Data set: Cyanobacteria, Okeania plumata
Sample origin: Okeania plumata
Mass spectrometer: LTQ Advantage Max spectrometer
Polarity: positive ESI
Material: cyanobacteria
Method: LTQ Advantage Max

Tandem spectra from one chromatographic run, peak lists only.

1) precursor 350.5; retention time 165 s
{"mz_values": [292.0, 320.3, 332.0, 333.1, 335.4, 336.4, 337.1, 341.3, 345.7, 350.5],
 "intensity_values": [250, 195, 516, 281, 194, 268, 189, 652, 222, 1000]}

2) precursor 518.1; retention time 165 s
{"mz_values": [355.1, 451.4, 452.1, 461.5, 494.7, 499.2, 500.2, 508.3, 509.4, 511.3],
 "intensity_values": [305, 348, 276, 304, 382, 1000, 564, 936, 337, 270]}

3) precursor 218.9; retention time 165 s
{"mz_values": [119.8, 142.8, 146.6, 158.8, 172.5, 173.2, 176.6, 190.8, 200.9, 218.5],
 "intensity_values": [320, 389, 598, 341, 654, 422, 972, 1000, 906, 518]}

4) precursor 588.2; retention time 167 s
{"mz_values": [441.1, 483.0, 521.2, 522.3, 543.9, 549.0, 569.0, 570.1, 572.2, 578.3],
 "intensity_values": [518, 466, 380, 579, 374, 345, 728, 1000, 417, 418]}

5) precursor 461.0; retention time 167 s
{"mz_values": [247.0, 248.0, 371.1, 403.4, 442.2, 443.0, 445.2, 451.1, 452.6, 455.0],
 "intensity_values": [555, 434, 580, 585, 1000, 503, 574, 979, 761, 455]}

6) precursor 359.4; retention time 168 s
{"mz_values": [189.0, 227.0, 227.9, 241.9, 246.1, 269.9, 301.7, 341.1, 342.0, 350.2],
 "intensity_values": [266, 187, 673, 261, 259, 211, 263, 1000, 342, 480]}

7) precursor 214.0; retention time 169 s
{"mz_values": [139.9, 140.9, 142.0, 157.8, 168.0, 170.0, 195.9, 208.7, 213.9],
 "intensity_values": [122, 789, 418, 332, 1000, 44, 75, 102, 26]}

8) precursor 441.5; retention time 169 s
{"mz_values": [383.5, 384.3, 385.1, 392.2, 392.9, 393.7, 394.6, 397.3, 432.4, 433.1],
 "intensity_values": [133, 1000, 379, 119, 100, 135, 66, 68, 208, 70]}

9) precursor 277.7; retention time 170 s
{"mz_values": [216.9, 228.7, 232.1, 249.0, 254.8, 255.8, 259.2, 260.0, 268.0, 268.8],
 "intensity_values": [342, 305, 372, 1000, 464, 316, 375, 367, 624, 611]}

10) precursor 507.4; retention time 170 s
{"mz_values": [345.2, 426.2, 441.0, 463.1, 485.1, 489.0, 493.4, 495.6, 497.7, 498.7],
 "intensity_values": [257, 248, 365, 482, 476, 1000, 385, 482, 479, 460]}

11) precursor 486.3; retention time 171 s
{"mz_values": [419.9, 442.1, 457.6, 468.4, 470.6, 471.9, 474.2, 475.3, 476.7, 477.4],
 "intensity_values": [457, 1000, 565, 330, 329, 421, 581, 428, 901, 611]}

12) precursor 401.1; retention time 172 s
{"mz_values": [242.0, 270.0, 288.2, 343.2, 372.6, 383.2, 384.3, 386.6, 390.4, 392.0],
 "intensity_values": [96, 195, 259, 123, 315, 193, 260, 189, 1000, 336]}

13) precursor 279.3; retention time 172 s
{"mz_values": [85.9, 120.0, 165.9, 218.9, 232.9, 250.7, 256.5, 261.0, 261.9, 270.7],
 "intensity_values": [512, 1000, 891, 373, 506, 513, 280, 494, 360, 269]}

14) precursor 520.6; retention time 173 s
{"mz_values": [438.9, 453.9, 476.0, 477.1, 480.9, 487.4, 498.1, 502.1, 510.6, 511.8],
 "intensity_values": [420, 543, 509, 491, 341, 339, 500, 944, 427, 1000]}

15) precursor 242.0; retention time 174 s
{"mz_values": [218.6, 220.0, 223.8, 227.0, 227.9, 231.7, 232.7, 233.6, 238.6, 241.6],
 "intensity_values": [1000, 157, 98, 181, 143, 72, 89, 64, 599, 197]}

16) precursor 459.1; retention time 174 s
{"mz_values": [247.0, 261.1, 311.9, 363.9, 430.4, 435.6, 441.1, 449.8, 450.4, 454.0],
 "intensity_values": [780, 754, 1000, 872, 568, 484, 626, 785, 508, 585]}

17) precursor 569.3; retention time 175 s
{"mz_values": [454.1, 472.2, 502.5, 503.3, 525.0, 550.3, 551.2, 554.7, 558.1, 562.1],
 "intensity_values": [464, 415, 792, 589, 826, 563, 1000, 417, 442, 419]}

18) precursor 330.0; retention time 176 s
{"mz_values": [272.7, 281.8, 291.8, 301.2, 302.8, 312.2, 319.2, 320.5, 321.4, 326.7],
 "intensity_values": [427, 789, 401, 355, 459, 809, 558, 1000, 741, 731]}

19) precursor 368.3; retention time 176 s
{"mz_values": [308.3, 309.1, 310.1, 311.0, 339.7, 346.4, 350.1, 358.9, 359.7, 361.9],
 "intensity_values": [275, 708, 636, 546, 204, 216, 770, 1000, 277, 213]}

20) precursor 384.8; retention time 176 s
{"mz_values": [318.4, 326.5, 327.7, 362.7, 366.1, 367.0, 369.2, 370.4, 375.0, 375.8],
 "intensity_values": [377, 898, 699, 305, 657, 372, 376, 578, 1000, 831]}

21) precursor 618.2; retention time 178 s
{"mz_values": [470.8, 487.1, 551.7, 552.8, 573.8, 599.1, 600.1, 602.5, 608.8, 609.9],
 "intensity_values": [443, 500, 500, 482, 460, 395, 1000, 620, 507, 641]}

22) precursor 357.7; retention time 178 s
{"mz_values": [254.1, 284.9, 307.6, 308.7, 328.5, 334.7, 339.3, 342.4, 348.4, 351.6],
 "intensity_values": [1000, 223, 216, 246, 276, 225, 411, 263, 840, 580]}

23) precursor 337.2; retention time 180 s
{"mz_values": [288.1, 301.8, 309.3, 314.9, 318.9, 321.5, 322.6, 327.8, 330.7, 331.8],
 "intensity_values": [323, 371, 362, 339, 451, 336, 363, 1000, 417, 326]}

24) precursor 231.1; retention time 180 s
{"mz_values": [71.9, 85.8, 132.0, 174.9, 184.9, 199.0, 202.9, 212.8, 220.0, 220.6],
 "intensity_values": [301, 623, 195, 221, 302, 211, 1000, 469, 194, 363]}

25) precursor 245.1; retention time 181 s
{"mz_values": [85.8, 131.9, 196.2, 199.0, 216.9, 221.6, 226.9, 239.2],
 "intensity_values": [1000, 96, 28, 135, 35, 87, 128, 29]}

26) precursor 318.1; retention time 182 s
{"mz_values": [159.0, 186.9, 200.9, 229.0, 251.7, 260.2, 300.1, 302.6, 304.4, 308.8],
 "intensity_values": [138, 1000, 508, 94, 138, 134, 291, 137, 124, 161]}

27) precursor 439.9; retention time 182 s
{"mz_values": [277.1, 373.3, 381.9, 391.0, 395.4, 411.7, 418.3, 421.0, 422.1, 430.1],
 "intensity_values": [478, 720, 539, 722, 543, 571, 528, 944, 646, 1000]}

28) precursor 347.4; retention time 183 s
{"mz_values": [244.0, 269.0, 270.0, 279.1, 288.1, 289.1, 314.0, 317.1, 329.0, 332.0],
 "intensity_values": [177, 59, 97, 77, 1000, 114, 283, 254, 45, 132]}

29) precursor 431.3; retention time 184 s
{"mz_values": [228.9, 269.0, 284.0, 297.8, 300.0, 314.0, 342.0, 382.1, 413.1, 421.5],
 "intensity_values": [326, 362, 243, 262, 422, 298, 433, 417, 1000, 480]}

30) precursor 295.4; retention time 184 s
{"mz_values": [119.9, 135.8, 165.9, 271.9, 277.2, 278.1, 283.2, 284.0, 285.8, 291.8],
 "intensity_values": [397, 645, 578, 271, 567, 514, 595, 280, 463, 1000]}

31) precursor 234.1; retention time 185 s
{"mz_values": [104.8, 188.1, 210.8, 216.1, 218.8, 219.7, 222.7, 224.7, 227.7, 228.6],
 "intensity_values": [140, 123, 1000, 365, 237, 263, 112, 206, 177, 542]}

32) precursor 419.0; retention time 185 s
{"mz_values": [257.1, 360.7, 361.5, 362.7, 370.3, 374.8, 390.7, 401.1, 404.2, 409.8],
 "intensity_values": [493, 364, 400, 456, 358, 512, 338, 490, 333, 1000]}

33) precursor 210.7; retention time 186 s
{"mz_values": [169.0, 182.1, 183.0, 192.4, 193.0, 194.4, 198.8, 200.7, 201.6, 210.3],
 "intensity_values": [269, 905, 542, 480, 900, 746, 760, 357, 272, 1000]}

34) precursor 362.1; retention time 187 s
{"mz_values": [115.9, 212.9, 247.0, 304.4, 333.8, 339.6, 344.1, 347.1, 352.5, 353.3],
 "intensity_values": [237, 116, 1000, 174, 116, 117, 253, 150, 295, 312]}

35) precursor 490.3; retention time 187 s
{"mz_values": [244.1, 375.0, 433.4, 472.0, 475.4, 479.8, 480.5, 481.1, 481.9, 484.0],
 "intensity_values": [672, 483, 449, 1000, 503, 519, 547, 723, 565, 621]}

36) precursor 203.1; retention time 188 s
{"mz_values": [85.9, 115.8, 132.0, 143.9, 157.0, 174.8, 184.9, 191.7, 192.6, 193.8],
 "intensity_values": [1000, 249, 667, 529, 549, 790, 624, 259, 301, 755]}

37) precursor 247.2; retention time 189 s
{"mz_values": [85.9, 118.0, 147.9, 157.0, 201.1, 223.7, 224.7, 228.9, 230.0, 241.5],
 "intensity_values": [215, 136, 198, 152, 199, 1000, 263, 322, 175, 339]}

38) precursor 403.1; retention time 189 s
{"mz_values": [344.7, 345.9, 358.8, 379.3, 381.2, 384.9, 390.8, 392.4, 393.6, 401.6],
 "intensity_values": [281, 162, 231, 252, 161, 398, 188, 1000, 511, 178]}

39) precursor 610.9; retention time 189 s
{"mz_values": [544.3, 545.1, 573.2, 574.9, 592.3, 593.1, 599.3, 601.2, 602.5, 605.8],
 "intensity_values": [1000, 346, 332, 318, 450, 344, 395, 484, 424, 356]}

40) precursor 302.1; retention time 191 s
{"mz_values": [142.9, 170.9, 184.8, 284.2, 288.0, 289.6, 290.5, 292.7, 293.7, 296.5],
 "intensity_values": [114, 1000, 141, 95, 127, 127, 89, 91, 58, 120]}

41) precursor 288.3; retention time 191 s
{"mz_values": [131.9, 157.0, 173.9, 230.0, 238.2, 239.3, 270.2, 271.1, 274.1, 278.7],
 "intensity_values": [344, 814, 868, 435, 325, 1000, 413, 447, 521, 441]}

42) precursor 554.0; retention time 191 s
{"mz_values": [487.3, 488.4, 509.3, 510.2, 524.3, 532.5, 535.2, 536.3, 537.5, 544.8],
 "intensity_values": [751, 317, 558, 334, 277, 340, 1000, 535, 257, 336]}

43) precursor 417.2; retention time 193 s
{"mz_values": [286.0, 359.4, 369.2, 372.5, 384.9, 395.5, 399.1, 401.9, 402.9, 407.9],
 "intensity_values": [226, 396, 197, 295, 626, 194, 683, 468, 250, 1000]}

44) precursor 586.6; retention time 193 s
{"mz_values": [471.1, 519.3, 520.4, 542.2, 547.1, 563.6, 567.9, 569.1, 574.1, 577.1],
 "intensity_values": [359, 264, 341, 662, 286, 413, 1000, 257, 299, 353]}

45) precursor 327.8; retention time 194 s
{"mz_values": [229.1, 270.2, 300.0, 305.4, 308.7, 309.5, 318.4, 319.3, 323.5, 327.6],
 "intensity_values": [198, 321, 186, 179, 457, 471, 1000, 566, 188, 216]}

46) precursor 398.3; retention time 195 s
{"mz_values": [236.1, 340.4, 341.2, 349.5, 350.8, 384.2, 385.0, 389.1, 392.4, 393.5],
 "intensity_values": [210, 206, 127, 222, 143, 1000, 422, 148, 231, 157]}

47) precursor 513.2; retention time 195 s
{"mz_values": [446.6, 447.3, 489.3, 490.6, 491.6, 494.8, 497.7, 500.6, 503.0, 504.0],
 "intensity_values": [481, 409, 377, 415, 292, 983, 284, 434, 598, 1000]}

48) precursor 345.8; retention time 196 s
{"mz_values": [213.9, 287.6, 298.2, 301.3, 313.0, 323.6, 327.1, 328.1, 331.3, 336.3],
 "intensity_values": [363, 369, 400, 500, 354, 565, 595, 403, 454, 1000]}

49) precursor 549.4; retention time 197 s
{"mz_values": [483.3, 505.0, 511.3, 527.2, 530.2, 531.1, 532.1, 536.9, 539.5, 540.5],
 "intensity_values": [1000, 724, 574, 788, 448, 787, 447, 755, 395, 833]}

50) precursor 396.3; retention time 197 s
{"mz_values": [330.1, 338.2, 339.0, 347.2, 374.8, 378.1, 385.4, 386.5, 387.4, 390.6],
 "intensity_values": [728, 492, 488, 470, 353, 523, 515, 1000, 812, 417]}

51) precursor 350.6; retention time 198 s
{"mz_values": [261.0, 292.2, 303.2, 306.7, 332.1, 334.1, 341.0, 341.9, 344.8, 350.7],
 "intensity_values": [450, 215, 201, 260, 770, 216, 345, 342, 242, 1000]}

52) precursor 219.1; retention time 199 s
{"mz_values": [85.9, 120.0, 132.0, 142.7, 147.9, 172.8, 176.6, 190.9, 201.0, 202.0],
 "intensity_values": [207, 227, 196, 204, 322, 641, 500, 689, 1000, 203]}

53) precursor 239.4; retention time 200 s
{"mz_values": [83.8, 194.1, 196.7, 211.2, 215.9, 221.0, 222.0, 224.7, 229.6, 233.5],
 "intensity_values": [1000, 27, 26, 33, 46, 90, 26, 33, 33, 125]}

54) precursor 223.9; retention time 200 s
{"mz_values": [164.8, 178.1, 191.9, 196.1, 199.6, 200.5, 206.1, 209.8, 213.9, 218.7],
 "intensity_values": [339, 303, 376, 319, 367, 420, 518, 583, 208, 1000]}

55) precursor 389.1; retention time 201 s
{"mz_values": [189.1, 200.9, 299.9, 322.8, 331.4, 344.5, 353.3, 371.0, 380.0, 380.7],
 "intensity_values": [348, 284, 494, 492, 346, 330, 393, 1000, 549, 405]}

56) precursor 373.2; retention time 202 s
{"mz_values": [128.9, 202.9, 242.0, 315.4, 316.0, 323.7, 324.5, 355.1, 363.9, 364.6],
 "intensity_values": [562, 434, 871, 802, 484, 437, 358, 858, 1000, 360]}

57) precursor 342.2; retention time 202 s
{"mz_values": [284.1, 284.8, 313.4, 314.3, 318.8, 319.7, 323.0, 324.1, 332.6, 333.3],
 "intensity_values": [816, 1000, 307, 324, 349, 534, 302, 455, 906, 620]}

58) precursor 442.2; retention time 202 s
{"mz_values": [384.1, 384.9, 385.8, 392.5, 393.3, 394.0, 395.1, 396.3, 397.4, 433.0],
 "intensity_values": [516, 1000, 302, 99, 94, 131, 80, 64, 99, 167]}

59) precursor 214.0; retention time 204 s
{"mz_values": [139.9, 140.9, 142.0, 157.8, 168.0, 170.1, 196.1, 204.7, 213.8],
 "intensity_values": [155, 853, 420, 611, 1000, 53, 56, 34, 32]}

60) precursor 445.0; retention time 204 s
{"mz_values": [378.9, 386.8, 387.7, 396.0, 400.2, 400.9, 426.1, 427.1, 435.1, 435.9],
 "intensity_values": [192, 1000, 284, 285, 296, 181, 357, 292, 202, 178]}

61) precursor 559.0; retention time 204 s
{"mz_values": [424.0, 451.9, 453.0, 469.1, 470.2, 492.4, 514.1, 522.8, 540.2, 541.2],
 "intensity_values": [389, 918, 222, 914, 251, 288, 193, 208, 1000, 629]}

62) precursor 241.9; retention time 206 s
{"mz_values": [218.6, 224.1, 226.9, 227.9, 228.6, 230.0, 231.4, 237.1, 238.6, 241.9],
 "intensity_values": [404, 52, 42, 50, 43, 230, 30, 33, 1000, 59]}

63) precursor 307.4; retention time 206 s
{"mz_values": [249.8, 276.1, 280.3, 283.1, 283.8, 284.9, 289.0, 297.9, 298.9, 301.4],
 "intensity_values": [437, 411, 440, 571, 671, 1000, 885, 733, 779, 411]}

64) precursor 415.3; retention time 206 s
{"mz_values": [346.8, 357.1, 358.0, 364.6, 382.9, 383.9, 397.0, 399.9, 405.5, 406.4],
 "intensity_values": [308, 854, 359, 309, 754, 403, 1000, 351, 406, 521]}

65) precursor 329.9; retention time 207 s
{"mz_values": [271.1, 272.4, 280.9, 301.4, 302.8, 303.6, 312.2, 320.0, 320.6, 329.5],
 "intensity_values": [260, 807, 262, 429, 356, 284, 298, 285, 495, 1000]}

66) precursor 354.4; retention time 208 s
{"mz_values": [239.0, 293.9, 296.1, 296.8, 306.0, 336.1, 337.0, 344.1, 344.9, 349.7],
 "intensity_values": [279, 326, 274, 339, 497, 465, 337, 351, 1000, 272]}

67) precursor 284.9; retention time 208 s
{"mz_values": [227.1, 236.4, 256.8, 261.6, 262.5, 267.2, 273.2, 274.3, 275.8, 278.4],
 "intensity_values": [412, 327, 853, 488, 750, 396, 468, 454, 1000, 425]}

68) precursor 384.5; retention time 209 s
{"mz_values": [326.0, 327.4, 328.4, 334.9, 335.9, 366.2, 367.2, 374.5, 375.5, 384.1],
 "intensity_values": [308, 418, 234, 590, 404, 448, 279, 247, 1000, 257]}

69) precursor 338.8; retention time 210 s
{"mz_values": [280.4, 281.1, 289.6, 295.4, 309.8, 311.2, 320.2, 321.2, 328.9, 329.7],
 "intensity_values": [404, 761, 521, 462, 655, 479, 661, 390, 1000, 982]}

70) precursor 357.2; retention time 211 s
{"mz_values": [254.1, 286.1, 298.1, 299.3, 328.5, 335.2, 339.2, 347.9, 348.6, 351.4],
 "intensity_values": [1000, 189, 209, 299, 311, 269, 457, 444, 198, 418]}

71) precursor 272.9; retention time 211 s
{"mz_values": [206.3, 215.0, 216.0, 226.7, 244.7, 249.4, 255.0, 258.0, 262.4, 263.7],
 "intensity_values": [288, 308, 300, 241, 1000, 474, 733, 611, 294, 816]}

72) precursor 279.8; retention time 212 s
{"mz_values": [86.0, 119.9, 165.9, 222.2, 231.5, 256.9, 260.9, 262.1, 270.2, 271.1],
 "intensity_values": [243, 1000, 359, 218, 243, 166, 157, 314, 313, 310]}

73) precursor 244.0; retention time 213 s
{"mz_values": [195.5, 196.3, 198.0, 220.8, 226.0, 229.6, 231.9, 238.7, 240.1, 243.7],
 "intensity_values": [1000, 270, 76, 64, 96, 93, 68, 109, 67, 122]}

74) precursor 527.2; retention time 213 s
{"mz_values": [412.4, 460.8, 469.3, 470.0, 477.1, 490.8, 508.6, 509.2, 512.0, 517.6],
 "intensity_values": [711, 797, 541, 502, 388, 409, 391, 1000, 438, 888]}

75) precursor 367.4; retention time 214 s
{"mz_values": [175.9, 301.6, 308.0, 309.1, 309.7, 310.5, 318.3, 345.7, 348.9, 358.6],
 "intensity_values": [365, 82, 1000, 200, 246, 391, 100, 92, 171, 196]}

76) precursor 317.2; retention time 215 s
{"mz_values": [158.1, 184.8, 185.9, 221.0, 259.2, 299.1, 300.1, 302.2, 307.4, 308.1],
 "intensity_values": [146, 76, 71, 153, 234, 1000, 73, 67, 72, 118]}

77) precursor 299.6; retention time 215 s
{"mz_values": [137.0, 241.3, 242.2, 272.0, 277.7, 281.1, 282.0, 284.9, 290.3, 291.1],
 "intensity_values": [411, 270, 292, 321, 346, 332, 313, 463, 1000, 370]}

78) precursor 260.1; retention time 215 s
{"mz_values": [129.0, 147.0, 177.8, 211.1, 232.0, 242.0, 243.0, 244.6, 245.9, 250.8],
 "intensity_values": [334, 618, 368, 258, 226, 1000, 695, 313, 434, 600]}

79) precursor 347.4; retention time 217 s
{"mz_values": [244.1, 269.0, 270.0, 279.1, 288.1, 289.1, 314.1, 317.1, 329.0, 331.9],
 "intensity_values": [151, 59, 80, 84, 1000, 163, 264, 244, 57, 151]}

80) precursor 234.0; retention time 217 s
{"mz_values": [104.9, 192.1, 205.2, 210.6, 216.0, 219.5, 220.2, 225.0, 228.4, 234.1],
 "intensity_values": [790, 348, 326, 754, 401, 1000, 371, 399, 942, 341]}

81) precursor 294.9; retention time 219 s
{"mz_values": [119.9, 136.1, 166.0, 246.3, 271.2, 272.2, 276.1, 277.0, 285.9, 289.1],
 "intensity_values": [588, 339, 880, 607, 488, 326, 492, 630, 1000, 309]}

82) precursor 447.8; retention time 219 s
{"mz_values": [187.1, 214.9, 233.1, 315.7, 330.0, 332.8, 418.6, 429.0, 435.5, 438.9],
 "intensity_values": [276, 505, 520, 271, 223, 224, 443, 1000, 265, 490]}

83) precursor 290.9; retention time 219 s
{"mz_values": [232.2, 245.8, 255.1, 255.9, 262.6, 267.9, 268.7, 273.0, 281.8, 282.6],
 "intensity_values": [1000, 118, 213, 120, 126, 171, 137, 163, 938, 269]}

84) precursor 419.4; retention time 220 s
{"mz_values": [173.0, 233.0, 246.8, 304.6, 361.3, 383.2, 397.9, 401.1, 410.0, 410.8],
 "intensity_values": [330, 375, 168, 666, 230, 162, 166, 1000, 407, 272]}

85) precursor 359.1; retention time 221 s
{"mz_values": [189.1, 227.0, 227.9, 269.8, 314.9, 337.2, 341.2, 343.6, 344.7, 350.4],
 "intensity_values": [507, 374, 944, 424, 431, 436, 1000, 379, 413, 548]}

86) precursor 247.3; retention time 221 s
{"mz_values": [117.9, 157.0, 201.0, 218.8, 223.6, 228.9, 230.2, 232.9, 233.8, 241.0],
 "intensity_values": [279, 310, 509, 593, 410, 1000, 579, 331, 244, 259]}

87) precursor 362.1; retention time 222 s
{"mz_values": [247.1, 325.7, 334.0, 339.9, 344.1, 344.8, 346.9, 350.5, 352.9, 353.9],
 "intensity_values": [667, 464, 454, 722, 563, 339, 363, 292, 958, 1000]}

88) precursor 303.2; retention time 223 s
{"mz_values": [129.9, 144.1, 147.9, 171.9, 216.0, 244.2, 257.1, 285.1, 288.0, 293.9],
 "intensity_values": [273, 202, 483, 193, 153, 281, 194, 1000, 217, 263]}

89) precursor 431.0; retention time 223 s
{"mz_values": [243.1, 260.2, 299.2, 300.0, 325.9, 340.9, 408.3, 412.1, 413.1, 421.5],
 "intensity_values": [314, 270, 288, 540, 261, 289, 249, 455, 1000, 574]}

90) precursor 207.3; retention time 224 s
{"mz_values": [104.9, 123.0, 133.0, 146.9, 148.1, 151.0, 179.0, 189.0, 190.1, 199.2],
 "intensity_values": [331, 505, 359, 284, 610, 594, 364, 1000, 267, 333]}

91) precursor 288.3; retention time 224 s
{"mz_values": [114.0, 157.0, 170.9, 174.0, 175.1, 198.9, 213.0, 269.9, 271.1, 278.7],
 "intensity_values": [107, 108, 136, 1000, 111, 182, 126, 157, 185, 130]}

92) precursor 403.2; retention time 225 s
{"mz_values": [214.9, 233.0, 272.0, 367.0, 371.5, 374.8, 380.8, 381.7, 385.0, 394.0],
 "intensity_values": [113, 109, 139, 170, 106, 108, 125, 91, 1000, 274]}

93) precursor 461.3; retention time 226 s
{"mz_values": [247.1, 260.9, 311.7, 314.0, 327.8, 329.8, 347.3, 443.1, 446.5, 451.7],
 "intensity_values": [222, 535, 169, 461, 199, 234, 199, 1000, 168, 672]}

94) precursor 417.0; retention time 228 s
{"mz_values": [247.1, 286.0, 341.9, 359.7, 380.9, 384.9, 394.7, 398.0, 399.0, 408.4],
 "intensity_values": [604, 586, 463, 272, 288, 429, 274, 396, 1000, 289]}

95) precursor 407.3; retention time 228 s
{"mz_values": [242.0, 340.9, 350.6, 370.5, 371.2, 384.6, 388.9, 389.8, 398.0, 398.8],
 "intensity_values": [276, 147, 178, 153, 259, 201, 1000, 181, 486, 293]}

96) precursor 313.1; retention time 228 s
{"mz_values": [136.9, 148.9, 204.7, 254.1, 255.1, 263.2, 295.0, 298.0, 304.0, 304.8],
 "intensity_values": [251, 421, 1000, 922, 239, 184, 266, 265, 472, 330]}

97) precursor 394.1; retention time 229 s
{"mz_values": [166.0, 229.0, 247.0, 260.9, 262.9, 350.1, 372.0, 375.2, 376.1, 384.8],
 "intensity_values": [573, 1000, 199, 201, 194, 302, 187, 304, 740, 498]}

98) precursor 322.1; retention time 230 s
{"mz_values": [120.0, 156.9, 165.9, 222.9, 247.0, 276.9, 298.8, 299.8, 304.0, 313.2],
 "intensity_values": [156, 217, 1000, 183, 78, 192, 72, 133, 302, 357]}

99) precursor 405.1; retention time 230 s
{"mz_values": [190.1, 232.2, 270.1, 318.2, 325.1, 343.2, 383.0, 387.1, 395.6, 396.3],
 "intensity_values": [248, 147, 201, 911, 175, 1000, 132, 878, 197, 223]}

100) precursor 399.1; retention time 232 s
{"mz_values": [284.0, 286.1, 326.2, 368.3, 370.7, 377.0, 380.9, 382.1, 389.7, 390.4],
 "intensity_values": [995, 472, 323, 301, 500, 455, 774, 437, 327, 1000]}

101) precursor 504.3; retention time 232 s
{"mz_values": [343.3, 355.1, 373.0, 388.9, 430.8, 437.3, 467.9, 482.1, 486.1, 495.0],
 "intensity_values": [179, 462, 870, 137, 185, 145, 236, 152, 1000, 385]}

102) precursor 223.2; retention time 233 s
{"mz_values": [94.8, 96.9, 120.0, 166.1, 176.9, 199.9, 205.0, 205.9, 214.0, 214.6],
 "intensity_values": [43, 219, 61, 53, 257, 68, 1000, 50, 81, 56]}

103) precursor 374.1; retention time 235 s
{"mz_values": [226.9, 242.9, 317.2, 324.8, 342.3, 352.8, 356.0, 357.0, 364.8, 365.5],
 "intensity_values": [387, 1000, 113, 144, 122, 120, 913, 149, 273, 236]}

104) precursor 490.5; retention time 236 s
{"mz_values": [328.2, 341.1, 357.1, 359.0, 446.2, 468.1, 472.2, 475.3, 480.4, 481.3],
 "intensity_values": [422, 246, 268, 291, 205, 221, 1000, 216, 519, 297]}

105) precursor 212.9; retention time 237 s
{"mz_values": [104.9, 177.2, 181.2, 184.9, 190.2, 195.0, 200.8, 202.2, 203.3, 213.1],
 "intensity_values": [319, 300, 372, 615, 303, 1000, 249, 508, 503, 264]}

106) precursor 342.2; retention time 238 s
{"mz_values": [115.9, 210.3, 211.1, 227.0, 229.1, 319.7, 320.7, 324.0, 332.9, 333.7],
 "intensity_values": [576, 274, 618, 901, 1000, 493, 207, 321, 706, 284]}

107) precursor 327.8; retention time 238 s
{"mz_values": [196.9, 229.2, 268.1, 299.3, 305.4, 306.3, 309.1, 310.1, 318.3, 319.0],
 "intensity_values": [689, 258, 283, 281, 481, 407, 231, 267, 1000, 772]}

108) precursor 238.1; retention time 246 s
{"mz_values": [161.0, 178.0, 180.1, 192.9, 210.1, 214.9, 220.1, 222.4, 232.1, 232.8],
 "intensity_values": [54, 100, 67, 1000, 75, 123, 261, 101, 197, 157]}

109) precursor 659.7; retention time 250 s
{"mz_values": [512.1, 525.3, 552.3, 554.3, 570.5, 571.2, 615.3, 623.0, 641.0, 642.1],
 "intensity_values": [312, 269, 358, 302, 428, 924, 340, 377, 1000, 567]}

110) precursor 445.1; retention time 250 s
{"mz_values": [233.0, 247.1, 261.0, 298.0, 313.9, 325.9, 355.6, 423.3, 427.1, 436.4],
 "intensity_values": [301, 545, 309, 206, 431, 457, 232, 251, 1000, 410]}

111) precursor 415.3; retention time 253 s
{"mz_values": [202.9, 210.9, 229.0, 298.0, 299.9, 325.3, 379.0, 397.1, 405.9, 406.7],
 "intensity_values": [286, 690, 322, 374, 333, 298, 272, 1000, 500, 514]}

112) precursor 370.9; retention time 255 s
{"mz_values": [239.1, 290.1, 334.4, 339.5, 342.3, 347.9, 348.7, 353.0, 354.0, 361.9],
 "intensity_values": [127, 123, 154, 167, 180, 227, 123, 495, 151, 1000]}

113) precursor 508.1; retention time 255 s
{"mz_values": [343.0, 463.4, 472.1, 486.8, 489.1, 490.1, 492.1, 493.0, 498.5, 499.4],
 "intensity_values": [207, 220, 203, 238, 896, 1000, 243, 247, 767, 294]}

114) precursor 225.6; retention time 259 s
{"mz_values": [104.8, 165.9, 207.0, 208.0, 209.0, 216.1, 217.2, 220.0, 222.5, 225.3],
 "intensity_values": [376, 297, 564, 515, 412, 661, 327, 581, 1000, 402]}

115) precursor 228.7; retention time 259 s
{"mz_values": [85.9, 104.9, 115.9, 150.9, 154.1, 211.0, 212.2, 215.1, 219.1, 222.2],
 "intensity_values": [81, 108, 1000, 186, 342, 276, 160, 77, 89, 99]}

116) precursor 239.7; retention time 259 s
{"mz_values": [193.9, 211.9, 221.0, 222.1, 225.3, 226.3, 229.9, 230.7, 234.4, 239.7],
 "intensity_values": [1000, 864, 805, 978, 676, 542, 977, 453, 605, 650]}

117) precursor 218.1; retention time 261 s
{"mz_values": [104.9, 130.0, 177.2, 189.9, 190.9, 194.7, 200.1, 201.0, 209.0, 212.6],
 "intensity_values": [515, 179, 242, 200, 134, 1000, 398, 527, 255, 177]}

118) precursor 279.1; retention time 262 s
{"mz_values": [85.8, 119.9, 132.1, 148.9, 165.9, 204.6, 233.0, 250.5, 261.0, 269.8],
 "intensity_values": [383, 1000, 49, 153, 445, 703, 210, 42, 100, 87]}
